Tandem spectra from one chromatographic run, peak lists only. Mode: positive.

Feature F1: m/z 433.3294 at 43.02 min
	(85.0650, 518)
	(99.0574, 240)
	(127.0534, 777)
	(141.0457, 874)
	(148.9823, 235)
	(275.1496, 987)
	(289.1175, 1000)
	(293.1790, 369)
	(307.1807, 336)
	(320.9691, 32)
	(322.8851, 31)
	(415.4446, 59)

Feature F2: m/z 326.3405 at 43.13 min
	(100.0875, 63)
	(150.0765, 51)
	(175.0382, 173)
	(192.8005, 83)
	(200.2309, 55)
	(239.1905, 80)
	(242.2245, 44)
	(249.9882, 45)
	(251.0540, 685)
	(266.2080, 301)
	(267.1619, 295)
	(268.2144, 68)
	(284.2854, 83)
	(291.2301, 77)
	(298.3680, 166)
	(306.2334, 85)
	(308.2646, 1000)
	(309.1827, 499)

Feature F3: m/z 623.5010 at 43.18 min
	(313.2844, 100)
	(511.2758, 142)
	(567.3481, 1000)

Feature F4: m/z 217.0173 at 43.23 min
	(111.0355, 156)
	(155.0356, 548)
	(157.0645, 1000)
	(158.1039, 50)
	(161.1990, 81)
	(163.1921, 31)
	(171.1250, 30)
	(173.1361, 597)
	(175.0317, 217)
	(176.0943, 224)
	(199.1293, 691)

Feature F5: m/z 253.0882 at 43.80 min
	(59.0353, 275)
	(123.1278, 51)
	(137.1443, 44)
	(138.0520, 100)
	(151.1147, 59)
	(155.1712, 44)
	(176.9937, 72)
	(178.8635, 73)
	(192.9733, 453)
	(194.9727, 646)
	(196.2055, 235)
	(197.2079, 56)
	(207.2197, 61)
	(210.9259, 609)
	(217.1880, 192)
	(225.1925, 91)
	(235.2171, 1000)
	(236.1782, 242)

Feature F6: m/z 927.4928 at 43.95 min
	(286.8871, 1000)
	(287.9912, 39)
	(663.5727, 108)
	(671.3411, 39)
	(842.5229, 72)
	(909.4500, 35)
	(927.4863, 255)

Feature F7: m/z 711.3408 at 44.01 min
	(337.3900, 65)
	(575.7017, 49)
	(651.6024, 46)
	(692.7531, 66)
	(693.7038, 172)
	(694.3843, 1000)

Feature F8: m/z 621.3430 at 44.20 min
	(160.9978, 49)
	(172.9670, 39)
	(224.9982, 157)
	(229.0246, 95)
	(239.0471, 181)
	(271.1758, 66)
	(279.1600, 34)
	(281.1085, 44)
	(295.0862, 43)
	(335.1652, 86)
	(337.2145, 120)
	(351.2685, 51)
	(415.1939, 1000)
	(416.2105, 108)
	(433.1858, 44)
	(509.2242, 164)
	(565.2985, 572)
	(603.5103, 51)

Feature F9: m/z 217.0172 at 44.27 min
	(111.0062, 86)
	(114.0802, 31)
	(142.9595, 38)
	(155.0407, 405)
	(157.0895, 1000)
	(157.9227, 65)
	(161.0603, 54)
	(171.1367, 38)
	(173.0576, 395)
	(175.9554, 124)
	(189.0880, 89)
	(199.1191, 528)

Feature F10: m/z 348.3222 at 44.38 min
	(116.9669, 79)
	(123.1149, 92)
	(167.0577, 84)
	(304.2505, 72)
	(348.3234, 1000)

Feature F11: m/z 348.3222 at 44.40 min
	(151.1444, 331)
	(154.0376, 282)
	(178.1765, 316)
	(188.1401, 304)
	(221.0489, 354)
	(225.0977, 338)
	(230.1281, 888)
	(239.1273, 439)
	(264.2744, 278)
	(266.1812, 361)
	(276.3188, 445)
	(279.1617, 768)
	(289.0478, 333)
	(290.2883, 365)
	(305.1853, 788)
	(312.0257, 670)
	(313.3697, 609)
	(331.2949, 1000)

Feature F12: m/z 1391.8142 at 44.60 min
	(456.9410, 387)
	(867.6993, 483)
	(903.8134, 558)
	(904.6792, 638)
	(989.5483, 448)
	(1008.9509, 257)
	(1022.5602, 291)
	(1023.6342, 343)
	(1050.3033, 409)
	(1061.1210, 576)
	(1065.7330, 488)
	(1119.6698, 517)
	(1151.6029, 1000)
	(1322.1367, 246)
	(1371.3044, 326)
	(1372.6082, 416)
	(1373.2897, 257)
	(1374.2615, 294)

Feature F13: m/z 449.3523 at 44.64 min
	(85.0613, 342)
	(86.0986, 141)
	(99.0530, 235)
	(100.0999, 124)
	(141.0866, 833)
	(142.1173, 667)
	(143.1342, 164)
	(149.0817, 125)
	(167.0652, 92)
	(289.2994, 254)
	(290.1961, 452)
	(291.1973, 400)
	(307.1951, 192)
	(308.2513, 679)
	(309.2461, 1000)
	(391.4473, 101)
	(430.5284, 84)
	(431.4574, 657)

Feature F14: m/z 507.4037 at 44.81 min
	(253.2132, 43)
	(271.0886, 38)
	(387.4212, 60)
	(409.3192, 101)
	(447.4433, 132)
	(448.4060, 52)
	(449.4963, 74)
	(450.3284, 37)
	(461.5071, 39)
	(471.5294, 52)
	(489.5226, 1000)
	(490.5145, 140)
	(491.5245, 33)
	(495.4105, 42)

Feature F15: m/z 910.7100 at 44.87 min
	(339.2927, 417)
	(463.4857, 296)
	(575.4468, 229)
	(649.5096, 317)
	(650.5989, 787)
	(711.6844, 471)
	(729.5492, 270)
	(791.4741, 202)
	(825.5961, 204)
	(826.5759, 528)
	(843.8204, 242)
	(852.7733, 234)
	(857.7477, 271)
	(875.6374, 225)
	(879.7236, 215)
	(883.4786, 220)
	(892.6498, 1000)
	(893.5948, 288)

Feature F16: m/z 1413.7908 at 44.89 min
	(696.2932, 195)
	(697.3112, 159)
	(901.7611, 197)
	(1266.7906, 1000)
	(1267.7750, 618)
	(1268.8345, 187)

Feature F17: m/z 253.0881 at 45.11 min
	(59.0785, 343)
	(123.0719, 55)
	(125.0735, 74)
	(137.0827, 56)
	(138.1049, 131)
	(151.1250, 53)
	(169.0400, 65)
	(175.1160, 60)
	(176.9789, 60)
	(178.1863, 64)
	(193.0020, 522)
	(195.0081, 863)
	(196.1887, 169)
	(210.9598, 869)
	(217.1362, 142)
	(224.1766, 43)
	(235.1530, 1000)
	(236.2335, 212)

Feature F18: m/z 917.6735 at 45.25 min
	(108.9477, 62)
	(109.1007, 57)
	(193.8548, 49)
	(254.0750, 52)
	(373.9923, 60)
	(394.2438, 53)
	(469.3278, 537)
	(470.3318, 1000)
	(471.3332, 466)
	(536.9798, 65)
	(551.5949, 56)
	(605.6541, 55)
	(635.1920, 69)
	(676.8103, 61)
	(704.8233, 59)
	(711.7307, 56)
	(844.9194, 48)

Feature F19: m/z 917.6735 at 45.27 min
	(469.3521, 535)
	(470.3666, 1000)
	(471.3508, 510)

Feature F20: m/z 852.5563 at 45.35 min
	(184.0148, 190)
	(286.9826, 85)
	(422.2867, 76)
	(486.5593, 113)
	(584.5116, 68)
	(630.7075, 88)
	(653.6928, 359)
	(667.6860, 104)
	(700.5340, 176)
	(765.5114, 679)
	(768.2701, 73)
	(778.6357, 101)
	(792.7191, 88)
	(793.7230, 173)
	(794.4722, 82)
	(816.6251, 79)
	(834.7397, 1000)
	(835.7132, 79)

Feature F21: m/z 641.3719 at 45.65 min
	(195.0437, 57)
	(469.4067, 50)
	(495.4876, 138)
	(517.5192, 1000)
	(540.6114, 31)
	(581.4982, 52)
	(583.5852, 62)
	(623.5620, 183)
	(624.6185, 206)

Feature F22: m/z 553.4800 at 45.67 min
	(409.3666, 95)
	(427.3977, 31)
	(463.4299, 129)
	(481.4641, 1000)
	(482.0792, 47)
	(535.5076, 424)
	(536.5225, 31)

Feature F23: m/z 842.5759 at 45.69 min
	(184.0323, 688)
	(392.9885, 367)
	(406.1458, 194)
	(437.2063, 394)
	(486.4952, 253)
	(500.5197, 252)
	(518.4572, 915)
	(643.6655, 309)
	(657.7812, 1000)
	(723.6694, 862)
	(757.6096, 427)
	(782.4961, 634)
	(783.5403, 213)
	(806.7767, 207)
	(808.5803, 333)
	(823.9503, 423)
	(824.6808, 889)
	(825.7806, 347)

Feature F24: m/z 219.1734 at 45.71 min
	(107.0728, 50)
	(123.0876, 67)
	(134.9478, 42)
	(147.1314, 33)
	(149.1483, 140)
	(159.1589, 93)
	(163.1033, 86)
	(173.1573, 53)
	(177.1419, 48)
	(201.1750, 105)
	(203.1680, 1000)

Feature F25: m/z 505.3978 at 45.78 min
	(179.2072, 44)
	(251.1263, 40)
	(255.2663, 47)
	(259.1795, 68)
	(323.3376, 76)
	(357.6629, 72)
	(405.0555, 61)
	(434.4879, 42)
	(447.7316, 64)
	(454.9156, 75)
	(459.3884, 52)
	(464.4761, 58)
	(469.4121, 39)
	(473.4861, 50)
	(481.6637, 97)
	(487.5471, 1000)
	(488.5037, 128)
	(496.9880, 287)

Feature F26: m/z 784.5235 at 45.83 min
	(120.9660, 30)
	(124.9999, 53)
	(146.9816, 44)
	(184.0732, 1000)
	(203.1430, 56)
	(219.1744, 155)
	(220.1779, 86)
	(325.2750, 32)

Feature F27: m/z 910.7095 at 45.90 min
	(283.0484, 238)
	(285.0580, 228)
	(431.0844, 71)
	(474.1245, 365)
	(647.6279, 79)
	(648.5518, 804)
	(649.6205, 524)
	(650.6218, 1000)
	(651.4689, 90)
	(692.3820, 479)
	(693.4613, 166)
	(743.4108, 74)
	(791.6359, 131)
	(809.4708, 81)
	(828.7310, 71)
	(850.4433, 171)
	(851.9348, 95)
	(893.6783, 119)

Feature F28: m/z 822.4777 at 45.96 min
	(386.2626, 134)
	(459.3660, 311)
	(460.4316, 163)
	(483.4111, 394)
	(484.3878, 273)
	(518.4985, 89)
	(604.3900, 1000)
	(623.6797, 510)
	(650.6978, 114)
	(724.7877, 128)
	(734.7198, 102)
	(762.7623, 110)
	(763.6120, 306)
	(766.6392, 141)
	(793.8923, 73)
	(803.9132, 110)
	(804.6823, 387)
	(805.9191, 84)

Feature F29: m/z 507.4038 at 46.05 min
	(447.4012, 74)
	(448.4305, 41)
	(449.3178, 46)
	(450.1324, 53)
	(461.5119, 55)
	(471.4828, 108)
	(472.4705, 33)
	(488.4572, 37)
	(489.4951, 1000)
	(490.4728, 142)

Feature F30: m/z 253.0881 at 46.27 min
	(59.0353, 514)
	(137.0903, 53)
	(138.1333, 162)
	(139.1205, 41)
	(151.0072, 91)
	(169.0383, 102)
	(175.0592, 40)
	(176.9861, 70)
	(193.0208, 387)
	(194.9847, 1000)
	(196.0999, 203)
	(197.1803, 46)
	(207.1872, 151)
	(210.9225, 606)
	(217.1454, 142)
	(225.2008, 53)
	(235.1109, 976)
	(236.2248, 231)

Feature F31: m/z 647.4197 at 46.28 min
	(479.2347, 59)
	(535.2972, 522)
	(591.3590, 1000)
	(647.4223, 868)

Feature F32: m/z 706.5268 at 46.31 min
	(184.0732, 1000)
	(185.0769, 225)
	(186.0777, 107)

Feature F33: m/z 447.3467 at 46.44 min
	(85.0588, 227)
	(99.0370, 209)
	(141.0525, 758)
	(148.9064, 78)
	(289.0696, 1000)
	(307.1328, 232)

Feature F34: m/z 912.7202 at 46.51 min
	(369.2771, 91)
	(652.6796, 1000)
	(726.6401, 541)
	(727.6665, 333)
	(728.6287, 96)
	(792.9520, 234)
	(793.6631, 211)
	(811.4608, 99)
	(825.5302, 164)
	(826.4283, 82)
	(827.6044, 250)
	(828.6318, 237)
	(854.9289, 119)
	(855.8744, 86)
	(868.7275, 96)
	(877.7389, 114)
	(894.7419, 277)
	(895.6851, 168)

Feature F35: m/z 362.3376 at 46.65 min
	(101.1268, 61)
	(155.1490, 98)
	(204.2576, 109)
	(215.2447, 74)
	(247.1895, 64)
	(264.8297, 329)
	(266.1667, 64)
	(269.1303, 82)
	(270.3377, 117)
	(288.3542, 144)
	(299.1724, 53)
	(307.0990, 94)
	(316.2098, 218)
	(317.2801, 174)
	(327.3235, 107)
	(334.2609, 157)
	(344.3184, 1000)
	(345.2791, 324)

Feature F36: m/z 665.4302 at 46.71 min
	(146.9815, 73)
	(149.0588, 33)
	(184.0733, 53)
	(217.0178, 72)
	(439.1996, 64)
	(471.3358, 54)
	(479.2349, 217)
	(495.2650, 71)
	(496.2685, 56)
	(497.2404, 358)
	(535.2965, 496)
	(540.4751, 76)
	(541.4772, 267)
	(553.3041, 176)
	(591.3586, 680)
	(609.3592, 34)
	(647.4215, 1000)

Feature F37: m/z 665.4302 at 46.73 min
	(541.5605, 41)
	(591.4700, 125)
	(609.4179, 361)
	(647.5236, 1000)

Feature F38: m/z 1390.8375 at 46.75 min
	(801.5684, 217)
	(874.3672, 204)
	(908.7441, 199)
	(985.8575, 456)
	(1034.6669, 656)
	(1061.1559, 637)
	(1075.4564, 679)
	(1151.5574, 207)
	(1217.8177, 258)
	(1220.8446, 1000)
	(1293.8815, 355)
	(1304.8020, 216)
	(1305.8900, 232)
	(1306.5181, 293)
	(1330.8027, 357)
	(1332.8446, 266)
	(1348.0675, 336)
	(1374.1525, 205)

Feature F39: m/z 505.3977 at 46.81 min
	(208.1221, 93)
	(238.9631, 103)
	(294.2832, 152)
	(329.2459, 76)
	(333.3433, 82)
	(408.9543, 67)
	(417.2674, 63)
	(418.3863, 84)
	(433.3693, 61)
	(447.4339, 94)
	(459.5156, 80)
	(463.4199, 72)
	(470.5194, 69)
	(486.4664, 76)
	(487.4682, 1000)
	(488.4274, 423)
	(496.9602, 128)
	(497.8758, 180)

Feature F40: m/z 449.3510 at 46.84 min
	(85.0548, 299)
	(86.1014, 143)
	(99.0341, 255)
	(100.1353, 109)
	(141.0467, 875)
	(142.0709, 705)
	(143.0671, 175)
	(149.0237, 83)
	(149.9037, 74)
	(150.9599, 53)
	(289.2052, 354)
	(290.1482, 941)
	(291.1184, 1000)
	(307.3121, 101)
	(308.1904, 228)
	(309.2010, 265)
	(391.4727, 47)
	(431.3857, 281)

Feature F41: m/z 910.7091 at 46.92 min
	(283.2178, 438)
	(283.9712, 384)
	(503.4695, 527)
	(575.6296, 308)
	(650.6848, 637)
	(651.8713, 617)
	(711.7740, 461)
	(726.7219, 650)
	(751.6398, 445)
	(767.6558, 305)
	(794.8631, 443)
	(826.5627, 516)
	(838.6007, 304)
	(850.5380, 320)
	(851.5499, 300)
	(875.7970, 345)
	(880.9477, 407)
	(892.6717, 1000)

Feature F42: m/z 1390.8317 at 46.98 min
	(461.1708, 148)
	(512.1622, 119)
	(625.4993, 136)
	(765.2236, 118)
	(774.5881, 156)
	(794.7030, 174)
	(887.0634, 221)
	(971.2909, 149)
	(976.4972, 165)
	(1067.5302, 192)
	(1124.6299, 145)
	(1239.8414, 162)
	(1266.1660, 227)
	(1266.7897, 154)
	(1312.6007, 161)
	(1320.1580, 1000)
	(1333.1431, 196)
	(1349.9778, 215)

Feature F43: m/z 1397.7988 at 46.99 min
	(534.1793, 34)
	(550.1736, 91)
	(551.1779, 49)
	(552.1887, 79)
	(553.1924, 37)
	(696.2318, 158)
	(697.2351, 130)
	(722.5533, 60)
	(723.5567, 97)
	(884.6064, 82)
	(885.6088, 185)
	(886.6115, 49)
	(1234.7454, 65)
	(1235.7460, 31)
	(1249.7363, 63)
	(1250.7412, 621)
	(1251.7440, 264)
	(1397.7992, 1000)

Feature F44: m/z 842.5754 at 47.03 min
	(393.0755, 96)
	(463.2903, 112)
	(487.3033, 90)
	(560.5255, 89)
	(657.6836, 210)
	(659.5449, 102)
	(699.7802, 86)
	(701.6493, 92)
	(741.5154, 1000)
	(782.6344, 201)
	(783.5428, 173)
	(784.7030, 86)
	(788.7508, 82)
	(799.7327, 126)
	(807.6966, 109)
	(824.0873, 155)
	(824.8960, 157)
	(825.7691, 108)

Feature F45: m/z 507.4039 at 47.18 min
	(125.0276, 37)
	(207.1636, 39)
	(225.0919, 39)
	(253.1481, 41)
	(327.3831, 39)
	(405.7230, 39)
	(409.4848, 42)
	(417.3657, 38)
	(433.3782, 42)
	(447.4536, 105)
	(448.5473, 61)
	(449.8904, 124)
	(462.3850, 80)
	(471.6704, 53)
	(488.5773, 84)
	(489.4728, 1000)
	(490.5261, 135)
	(498.6587, 83)

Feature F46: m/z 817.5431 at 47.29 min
	(203.0385, 73)
	(219.0923, 1000)
	(470.3171, 39)
	(526.2366, 163)
	(535.6276, 36)
	(576.2332, 163)
	(632.3511, 223)
	(688.3953, 333)
	(742.9271, 40)
	(744.3990, 859)
	(799.6442, 59)
	(800.5882, 41)

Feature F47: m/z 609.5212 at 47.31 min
	(141.1718, 114)
	(155.0565, 79)
	(183.0284, 84)
	(221.2299, 99)
	(225.2351, 154)
	(263.3026, 93)
	(281.2411, 607)
	(293.2409, 117)
	(353.4346, 82)
	(355.0991, 1000)
	(369.3729, 137)
	(549.4399, 183)
	(551.4812, 231)
	(553.4877, 155)
	(573.7094, 91)
	(591.6154, 793)
	(592.5388, 534)
	(593.4821, 85)

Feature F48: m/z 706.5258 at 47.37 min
	(184.0246, 1000)
	(185.0003, 280)
	(186.0030, 109)

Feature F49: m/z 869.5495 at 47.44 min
	(311.2974, 80)
	(511.3212, 39)
	(513.2784, 79)
	(609.6057, 1000)
	(662.7147, 36)
	(684.7565, 36)
	(768.5942, 93)
	(771.6744, 40)
	(784.7356, 49)
	(809.7390, 63)
	(851.5607, 127)

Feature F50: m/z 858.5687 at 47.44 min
	(136.0538, 35)
	(184.0732, 1000)
	(185.0769, 36)
	(207.9982, 187)
	(209.9129, 33)
	(227.1554, 38)
	(246.8730, 38)
	(283.0187, 366)
	(284.0251, 58)
	(310.2578, 30)
	(411.2076, 37)
	(533.6044, 34)
	(634.1680, 39)
	(635.8793, 35)
	(651.5302, 57)
	(673.5137, 39)
	(675.5253, 64)
	(808.8672, 39)

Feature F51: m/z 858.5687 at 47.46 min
	(184.0905, 340)
	(207.9559, 117)
	(282.9939, 311)
	(546.3823, 111)
	(576.5794, 204)
	(597.6274, 239)
	(598.6707, 1000)
	(651.7090, 162)
	(659.7184, 254)
	(673.6597, 677)
	(675.5618, 173)
	(760.6940, 157)
	(771.4425, 565)
	(798.6887, 110)
	(799.7008, 942)
	(800.5818, 202)
	(840.7017, 734)
	(841.6737, 195)

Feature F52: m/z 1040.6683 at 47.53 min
	(518.6661, 33)
	(536.5594, 288)
	(554.6304, 43)
	(698.5871, 65)
	(860.6598, 255)
	(878.5827, 157)
	(929.5614, 43)
	(930.5336, 34)
	(955.7120, 99)
	(980.9021, 39)
	(1022.6516, 1000)
	(1023.3131, 43)

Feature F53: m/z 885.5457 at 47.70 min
	(184.0732, 121)
	(187.1480, 40)
	(267.2115, 91)
	(283.0184, 293)
	(284.0229, 99)
	(285.0232, 76)
	(285.2213, 187)
	(313.2747, 57)
	(341.2470, 285)
	(341.3047, 368)
	(369.2755, 59)
	(538.6085, 37)
	(603.5259, 81)
	(625.5175, 230)
	(631.3259, 42)
	(657.3425, 186)
	(723.5036, 159)
	(885.5383, 1000)

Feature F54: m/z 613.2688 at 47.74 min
	(221.1818, 34)
	(239.2055, 682)
	(327.3380, 497)
	(340.0448, 302)
	(594.3858, 58)
	(595.6267, 232)
	(596.3420, 1000)

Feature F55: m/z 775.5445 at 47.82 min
	(184.0732, 1000)
	(185.0771, 126)
	(339.2887, 134)
	(384.2596, 34)

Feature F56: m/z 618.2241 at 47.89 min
	(296.7578, 67)
	(429.3239, 76)
	(487.2800, 104)
	(529.5502, 76)
	(555.6786, 96)
	(557.3409, 227)
	(558.5857, 91)
	(559.7200, 194)
	(560.4625, 112)
	(561.6702, 113)
	(572.5895, 86)
	(573.5386, 99)
	(581.6063, 84)
	(582.6823, 85)
	(599.7131, 1000)
	(600.6636, 721)
	(601.5231, 211)
	(608.6855, 145)

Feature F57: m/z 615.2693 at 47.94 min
	(239.2269, 284)
	(240.2697, 120)
	(241.2630, 105)
	(327.3136, 319)
	(328.3130, 349)
	(329.3417, 50)
	(340.0606, 40)
	(341.1763, 45)
	(342.0688, 167)
	(596.8094, 93)
	(598.1553, 1000)

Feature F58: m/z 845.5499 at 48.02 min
	(120.9661, 196)
	(135.0415, 68)
	(135.9748, 75)
	(149.0645, 72)
	(184.0729, 377)
	(195.0019, 131)
	(269.2283, 124)
	(283.0212, 88)
	(326.1417, 66)
	(341.3047, 441)
	(385.2732, 352)
	(407.2554, 419)
	(425.7226, 69)
	(461.2669, 161)
	(487.2211, 118)
	(505.2313, 1000)
	(681.4623, 69)
	(820.3555, 71)

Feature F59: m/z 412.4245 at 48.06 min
	(100.1151, 54)
	(217.1164, 118)
	(218.0765, 43)
	(241.1775, 48)
	(300.3094, 211)
	(301.1584, 334)
	(325.2970, 51)
	(338.2907, 90)
	(342.3463, 181)
	(352.3329, 202)
	(354.3614, 78)
	(355.2029, 50)
	(356.3787, 50)
	(370.2856, 58)
	(376.3039, 45)
	(394.3459, 1000)
	(395.3976, 414)
	(396.4521, 61)

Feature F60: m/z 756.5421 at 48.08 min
	(183.9496, 1000)
	(184.9534, 279)
	(185.9348, 123)
	(615.5233, 98)
	(697.5464, 130)
	(738.6964, 35)

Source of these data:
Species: Homo sapiens
Acquired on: LTQ Orbitrap Velos
Preparation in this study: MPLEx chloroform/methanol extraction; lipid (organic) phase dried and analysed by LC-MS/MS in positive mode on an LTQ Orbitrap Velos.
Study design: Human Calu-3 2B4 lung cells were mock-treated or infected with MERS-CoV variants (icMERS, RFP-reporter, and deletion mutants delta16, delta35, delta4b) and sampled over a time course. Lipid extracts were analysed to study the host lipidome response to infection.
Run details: material: Calu-3 2B4 cells; method: lipidomics, positive mode; treatment: MERS-CoV delta16 mutant infection; time: 12 hours
Dataset: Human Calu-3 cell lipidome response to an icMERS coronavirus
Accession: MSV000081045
